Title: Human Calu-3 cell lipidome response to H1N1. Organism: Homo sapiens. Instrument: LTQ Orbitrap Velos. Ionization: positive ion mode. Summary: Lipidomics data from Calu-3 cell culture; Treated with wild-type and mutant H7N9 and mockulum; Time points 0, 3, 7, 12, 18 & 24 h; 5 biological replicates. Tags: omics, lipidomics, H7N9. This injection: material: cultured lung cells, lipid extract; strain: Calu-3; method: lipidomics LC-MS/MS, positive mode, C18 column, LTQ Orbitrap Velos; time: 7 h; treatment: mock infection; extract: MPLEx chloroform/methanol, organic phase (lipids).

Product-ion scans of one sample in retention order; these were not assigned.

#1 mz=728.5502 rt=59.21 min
337.376:0.274
339.367:0.070
364.288:0.257
365.422:0.102
390.372:0.397
392.294:1.000
466.434:0.037
669.541:0.108
710.593:0.399

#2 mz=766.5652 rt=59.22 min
91.053:0.061
93.069:0.092
95.084:0.114
105.069:0.058
107.084:0.070
109.100:0.055
119.084:0.065
121.100:0.098
131.084:0.039
133.099:0.061
135.115:0.060
145.099:0.031
146.980:0.062
147.115:0.033
184.071:0.710
185.075:0.055
186.075:0.055
280.296:0.174
308.327:0.042
378.272:0.213
389.300:1.000
406.303:0.062

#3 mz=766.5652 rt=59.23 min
183.956:0.071
208.203:0.060
345.260:0.070
346.170:0.097
378.213:0.054
389.290:0.059
465.410:0.120
471.668:0.050
481.377:0.108
483.183:0.153
499.241:0.103
586.544:0.167
587.853:0.090
588.784:0.051
654.499:0.118
669.428:0.141
694.784:0.115
707.608:1.000
748.664:0.049

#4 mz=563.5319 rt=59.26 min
121.153:0.061
123.080:0.056
125.165:0.035
135.068:0.074
137.007:0.036
155.174:0.050
163.193:0.052
165.172:0.064
177.139:0.085
191.162:0.075
205.229:0.118
219.207:0.036
225.208:0.036
233.271:0.061
239.247:0.040
249.243:0.034
281.188:0.123
289.277:0.515
297.315:0.124
307.240:1.000
308.169:0.032

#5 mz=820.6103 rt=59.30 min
184.035:1.000
526.248:0.097
552.491:0.123
554.498:0.065
564.383:0.049
637.683:0.104
760.635:0.182
761.565:0.898
802.636:0.072

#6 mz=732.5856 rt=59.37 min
184.099:1.000
266.303:0.276
459.935:0.092
563.583:0.083
587.499:0.146
634.859:0.078
640.749:0.050
641.765:0.410
720.321:0.298

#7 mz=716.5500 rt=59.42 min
184.071:0.258
280.296:0.031
313.270:0.069
325.270:0.030
339.285:1.000
353.301:0.620
364.257:0.104
367.316:0.052
378.272:0.179

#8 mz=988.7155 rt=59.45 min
531.815:0.116
564.625:0.211
647.000:0.297
662.615:0.330
710.218:0.297
778.109:0.289
826.511:0.755
827.731:0.552
871.903:1.000
970.201:0.473
971.274:0.813

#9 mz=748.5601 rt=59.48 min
183.963:0.585
185.007:0.124
185.988:0.056
605.545:0.119
606.656:0.125
607.579:1.000

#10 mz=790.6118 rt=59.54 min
184.004:1.000
185.017:0.292
186.137:0.108
605.660:0.058

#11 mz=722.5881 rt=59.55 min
184.857:0.236
276.283:0.065
365.433:0.447
452.528:0.224
566.467:0.220
575.686:0.031
576.696:0.500
577.605:0.161
598.559:0.993
599.679:1.000
679.760:0.286
722.594:0.208

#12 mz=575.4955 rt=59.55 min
93.069:0.078
95.084:0.555
97.100:0.154
107.084:0.080
109.100:0.398
121.100:0.172
123.115:0.262
133.099:0.059
135.115:0.153
137.131:0.139
147.115:0.049
149.131:0.095
151.146:0.060
161.130:0.049
163.146:0.073
175.146:0.060
239.234:0.109
245.223:0.097
263.233:0.287
290.280:0.051
313.270:0.055
575.496:1.000

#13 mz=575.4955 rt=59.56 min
121.112:0.124
161.160:0.207
209.047:0.099
213.085:0.056
237.261:0.076
245.160:0.138
249.176:0.074
263.304:0.592
277.227:0.097
313.337:0.251
317.181:0.084
319.358:1.000
335.348:0.130
339.768:0.061
365.319:0.127
385.692:0.058
483.540:0.271
501.577:0.176
502.750:0.085
519.680:0.114
557.603:0.173
565.287:0.066

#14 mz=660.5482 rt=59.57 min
179.100:0.550
197.055:0.448
230.227:0.219
265.275:0.683
321.380:1.000
322.348:0.863
377.410:0.936
378.387:0.736
379.874:0.169
585.977:0.087
586.600:0.489
598.607:0.436
622.567:0.391
629.319:0.463
642.351:0.419

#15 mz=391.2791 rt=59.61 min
93.130:0.070
95.061:0.054
109.048:0.044
119.136:0.195
151.179:0.174
159.198:0.160
185.213:0.204
204.108:0.109
294.365:1.000
317.185:0.344

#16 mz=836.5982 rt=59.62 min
146.980:1.000
184.071:0.920
467.247:0.052
631.557:0.416
653.539:0.751
777.530:0.156
836.601:0.057

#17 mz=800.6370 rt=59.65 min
184.006:0.305
185.068:0.147
186.082:0.052
335.363:0.034
412.342:0.049
414.389:0.168
503.265:0.036
507.542:0.111
593.790:0.088
617.614:0.041
659.567:0.319
677.660:0.074
757.663:1.000
782.703:0.068

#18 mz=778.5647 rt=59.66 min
91.053:0.055
93.069:0.083
95.084:0.059
105.069:0.051
107.084:0.045
109.100:0.030
119.084:0.049
121.100:0.046
131.084:0.046
133.099:0.048
145.100:0.037
146.980:0.032
184.071:0.117
294.312:0.164
387.284:1.000
392.287:0.218

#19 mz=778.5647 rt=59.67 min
387.242:0.307
390.355:0.095
392.252:1.000
654.567:0.060
735.668:0.047
760.593:0.263

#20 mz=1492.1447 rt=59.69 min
605.589:0.460
720.624:0.206
734.643:0.076
746.574:1.000
747.561:0.058
760.715:0.089
772.665:0.227
786.722:0.044
929.741:0.055
1433.239:0.038

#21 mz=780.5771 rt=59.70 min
91.053:0.059
93.069:0.081
95.085:0.163
97.100:0.065
109.100:0.084
119.084:0.060
121.100:0.107
135.115:0.097
146.980:1.000
184.071:0.707
293.280:0.172
294.312:0.067
295.314:0.086
387.285:0.152
388.288:0.286
389.291:0.201
391.315:0.243
392.288:0.064
393.290:0.059
575.541:0.075
597.524:0.091
721.504:0.317

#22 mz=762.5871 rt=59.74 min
184.077:1.000
185.127:0.164
186.071:0.049
717.985:0.102
728.283:0.031
744.307:0.061
762.597:0.118

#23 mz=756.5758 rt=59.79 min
146.980:0.275
184.071:0.594
363.285:0.179
364.288:0.274
365.291:0.133
391.315:0.084
392.319:0.145
393.322:0.090
551.533:0.370
573.520:0.094
615.562:0.047
697.505:1.000
756.579:0.273

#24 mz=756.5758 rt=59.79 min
184.040:0.085
481.187:0.036
489.264:0.190
611.437:0.050
632.589:0.109
633.740:0.328
637.577:0.094
659.643:0.195
660.569:0.180
684.876:0.161
697.615:1.000
713.742:0.098
728.806:0.120
738.032:0.280
738.751:0.069
740.224:0.105

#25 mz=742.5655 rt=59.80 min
146.980:0.133
184.071:0.675
325.270:0.042
337.270:0.037
339.285:1.000
353.301:0.788
365.301:0.062
367.316:0.081
390.272:0.149
404.287:0.176
537.517:0.221
559.499:0.067
601.504:0.061
683.489:0.573
742.562:0.181

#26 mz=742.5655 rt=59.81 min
184.018:0.100
458.410:0.062
459.187:0.109
683.686:1.000
687.581:0.063
697.584:0.056
725.301:0.156
731.241:0.035

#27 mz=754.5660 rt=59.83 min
93.069:0.048
95.084:0.108
107.084:0.053
109.100:0.068
121.100:0.065
123.115:0.031
135.115:0.044
266.281:0.049
294.312:0.081
363.285:1.000
364.257:0.117
365.301:0.031
391.316:0.648
392.287:0.193

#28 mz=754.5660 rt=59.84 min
363.256:0.306
364.240:0.688
365.280:0.071
390.267:0.038
391.317:0.236
392.302:1.000
393.305:0.104
613.673:0.234
614.619:0.036
696.511:0.037
736.605:0.234
737.641:0.105

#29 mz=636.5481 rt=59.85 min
184.012:0.068
283.260:0.246
291.260:0.046
309.290:0.227
311.389:0.056
337.285:0.361
339.327:0.310
354.342:0.059
393.871:0.043
402.391:0.044
463.455:0.055
533.683:0.076
559.241:0.045
579.682:0.043
581.406:0.178
601.645:1.000
608.368:0.055
615.289:0.111
618.448:0.313
619.541:0.789
620.477:0.051
627.647:0.072

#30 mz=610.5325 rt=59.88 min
149.043:0.093
221.081:0.230
239.092:0.079
255.229:0.046
281.047:0.116
283.259:0.296
285.007:0.117
299.057:0.124
311.290:0.047
355.065:1.000
400.979:0.076
415.031:0.098
489.048:0.043

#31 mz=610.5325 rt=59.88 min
221.118:0.085
255.249:0.068
266.978:0.038
283.261:0.542
311.316:0.139
355.102:1.000
371.182:0.094
554.447:0.092
592.820:0.152

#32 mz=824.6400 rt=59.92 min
184.016:1.000
185.016:0.211
186.075:0.072
639.691:0.059
681.687:0.062
682.668:0.112
683.648:0.944
765.567:0.128

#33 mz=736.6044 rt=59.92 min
184.153:0.697
295.271:0.113
310.343:0.061
468.159:0.036
498.449:0.060
589.750:0.188
590.566:0.660
611.614:0.513
612.545:1.000
613.268:0.148
706.133:0.041

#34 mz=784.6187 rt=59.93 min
184.073:0.165
437.420:0.039
446.362:0.068
518.339:0.031
660.598:0.123
725.547:1.000
726.293:0.049
727.840:0.065
741.600:0.057
767.088:0.035

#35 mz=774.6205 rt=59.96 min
184.046:1.000
185.035:0.248
186.094:0.126
633.714:0.056
731.554:0.103

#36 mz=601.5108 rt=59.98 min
93.069:0.077
95.084:0.409
97.100:0.129
107.084:0.085
109.100:0.287
111.116:0.056
121.100:0.192
123.115:0.166
133.100:0.049
135.115:0.170
137.131:0.085
149.130:0.115
151.146:0.057
161.130:0.048
163.146:0.074
175.146:0.050
245.223:0.058
263.234:0.192
265.249:0.081
527.475:0.119
545.486:0.195
601.511:1.000

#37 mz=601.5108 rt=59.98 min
199.181:0.093
245.311:0.255
247.213:0.120
263.297:0.474
265.293:0.652
305.032:0.150
319.369:0.664
321.342:0.165
339.295:0.581
385.419:0.104
403.460:0.114
431.428:0.096
485.694:0.114
489.422:0.132
491.495:0.152
509.519:0.714
527.611:0.958
534.410:0.133
545.604:1.000
546.681:0.107
571.998:0.106
583.632:0.768

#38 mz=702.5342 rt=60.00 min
349.405:1.000
364.292:0.210
463.551:0.290
652.888:0.170
665.485:0.296
680.475:0.165

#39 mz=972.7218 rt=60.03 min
628.790:0.082
629.613:0.165
630.630:0.768
632.794:0.052
646.571:0.039
647.599:0.154
648.641:0.262
809.793:0.059
810.780:0.204
954.832:1.000
955.607:0.056

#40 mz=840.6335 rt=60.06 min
183.975:1.000
185.099:0.056
393.213:0.038
448.032:0.076
464.672:0.052
472.217:0.067
503.383:0.098
506.429:0.067
717.686:0.374
781.738:0.302
782.614:0.083
808.606:0.037

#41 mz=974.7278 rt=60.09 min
312.281:0.046
392.252:0.137
424.057:0.035
464.453:0.036
506.498:0.057
583.173:0.033
626.549:0.082
631.697:0.186
632.740:0.127
636.612:0.037
648.766:0.034
650.682:0.171
667.588:0.036
828.601:0.035
851.618:0.057
887.529:0.036
889.625:0.041
914.878:0.068
919.642:0.050
938.772:0.043
952.584:0.080
956.846:1.000

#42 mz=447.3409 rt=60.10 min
149.021:1.000
155.825:0.031
298.049:0.034
361.241:0.033
429.300:0.033

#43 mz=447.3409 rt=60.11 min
311.315:1.000
349.292:0.602

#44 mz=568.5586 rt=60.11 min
95.084:0.076
109.100:0.059
254.281:0.042
266.281:0.384
284.291:1.000
302.301:0.048
532.538:0.085
550.548:0.663

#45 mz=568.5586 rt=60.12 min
203.917:0.269
227.162:0.120
312.259:0.161
334.147:0.199
346.114:0.148
384.108:0.240
406.359:0.149
412.116:0.130
424.392:0.124
457.469:0.291
509.447:0.112
512.310:0.764
540.514:0.115
550.592:1.000

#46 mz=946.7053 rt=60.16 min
266.294:0.102
285.246:0.127
308.178:0.092
364.190:0.092
490.360:0.188
492.595:0.091
622.754:0.133
627.680:0.107
639.664:0.101
640.518:0.118
690.522:0.178
783.793:0.149
784.815:0.098
849.964:0.152
861.643:0.140
867.724:0.089
885.151:0.139
886.622:0.592
887.673:0.130
928.793:1.000
929.614:0.471
937.637:0.106

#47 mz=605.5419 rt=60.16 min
93.069:0.110
95.084:0.723
97.100:0.392
107.084:0.104
109.100:0.516
111.116:0.229
121.100:0.328
123.115:0.249
135.115:0.336
137.131:0.123
149.130:0.158
151.146:0.074
153.125:0.047
163.146:0.063
165.161:0.068
247.239:0.133
264.265:0.186
265.250:0.268
267.265:0.101
279.111:0.046
341.300:0.049
605.542:1.000

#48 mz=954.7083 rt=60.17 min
252.266:0.150
264.265:1.000
282.276:0.145
612.600:0.042
614.616:0.065
630.611:0.059

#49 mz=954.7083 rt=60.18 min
264.254:0.478
600.689:0.067
612.678:1.000
613.346:0.035
614.698:0.186
630.682:0.936
631.283:0.030
792.721:0.102

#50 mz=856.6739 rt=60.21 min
184.059:1.000
204.807:0.034
375.272:0.126
492.298:0.310
501.022:0.099
514.361:0.080
588.514:0.187
592.603:0.094
612.344:0.039
616.838:0.037
638.513:0.145
645.766:0.046
663.478:0.037
674.786:0.069
692.639:0.031
797.668:0.527
798.760:0.037
809.363:0.044
838.730:0.313
839.953:0.191

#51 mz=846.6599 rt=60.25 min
184.077:0.143
464.305:0.061
484.313:0.044
504.571:0.042
508.281:0.036
561.230:0.032
562.290:0.033
592.512:0.033
593.432:0.058
605.813:0.058
641.809:0.094
663.586:0.040
705.691:0.079
753.770:0.063
759.645:0.121
786.596:0.094
787.675:1.000
789.219:0.042
803.619:0.084
806.745:0.048
829.444:0.033

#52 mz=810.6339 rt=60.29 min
146.980:0.168
184.071:1.000
605.542:0.075
627.523:0.119
751.515:0.034

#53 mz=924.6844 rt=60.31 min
310.073:0.091
320.028:0.094
336.055:0.162
492.506:0.242
493.407:0.126
503.276:0.171
516.433:0.104
520.457:0.159
615.642:0.298
648.275:0.106
656.447:0.075
732.528:0.126
741.295:0.202
782.479:0.124
784.708:0.107
837.124:0.076
864.546:1.000
865.816:0.410
892.962:0.108
905.997:0.099
906.659:0.665
916.134:0.135

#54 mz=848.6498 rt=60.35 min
184.040:1.000
536.365:0.040
564.008:0.033
641.695:0.077
665.458:0.041
707.537:0.072
750.622:0.031
789.625:0.127
830.736:0.044
848.650:0.198

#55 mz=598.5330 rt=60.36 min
175.152:0.286
189.104:0.327
227.176:0.438
296.145:0.742
297.175:0.305
311.278:1.000
336.314:0.450
486.691:0.946
535.958:0.530
540.583:0.408
543.370:0.432
586.377:0.342

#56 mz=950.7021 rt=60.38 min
338.266:0.103
346.187:0.126
365.240:0.104
523.198:0.131
537.456:0.118
607.503:0.116
641.567:0.166
655.567:0.116
766.788:0.234
767.469:0.155
768.949:0.565
800.403:0.172
808.347:0.099
809.840:0.111
827.671:1.000
888.730:0.111
890.678:0.800
905.093:0.138
923.242:0.103
931.877:0.099
932.874:0.754
933.816:0.249

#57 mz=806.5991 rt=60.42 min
95.084:0.030
121.099:0.035
146.980:0.097
184.071:0.549
292.296:0.058
390.272:0.173
417.331:1.000
623.474:0.033
747.522:0.171
806.591:0.043

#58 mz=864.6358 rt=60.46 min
184.004:0.720
386.395:0.084
540.198:0.100
594.969:0.087
612.381:0.083
632.753:0.095
655.664:0.089
670.229:0.121
679.466:0.108
680.653:0.278
681.487:0.137
688.296:0.077
766.850:0.192
777.509:0.192
778.476:0.085
783.018:0.089
804.815:0.246
805.706:1.000
806.363:0.165
821.377:0.109
822.133:0.096
855.257:0.154

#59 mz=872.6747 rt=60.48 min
184.078:0.129
464.472:0.297
465.449:0.078
479.377:0.049
488.494:0.050
490.516:0.330
493.526:0.048
531.575:0.055
563.468:0.148
612.554:0.052
665.691:0.085
687.710:0.060
689.591:0.137
731.748:0.174
774.651:0.053
785.478:0.106
812.632:0.364
813.645:1.000
820.591:0.061
829.661:0.233
854.654:0.096
855.365:0.125

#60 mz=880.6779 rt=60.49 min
183.988:0.052
476.355:0.053
492.381:0.040
533.378:0.034
570.382:0.039
575.621:0.040
596.333:0.034
695.588:0.059
697.572:0.090
793.643:0.103
820.749:0.073
821.674:1.000
861.990:0.099
862.733:0.105
863.630:0.052
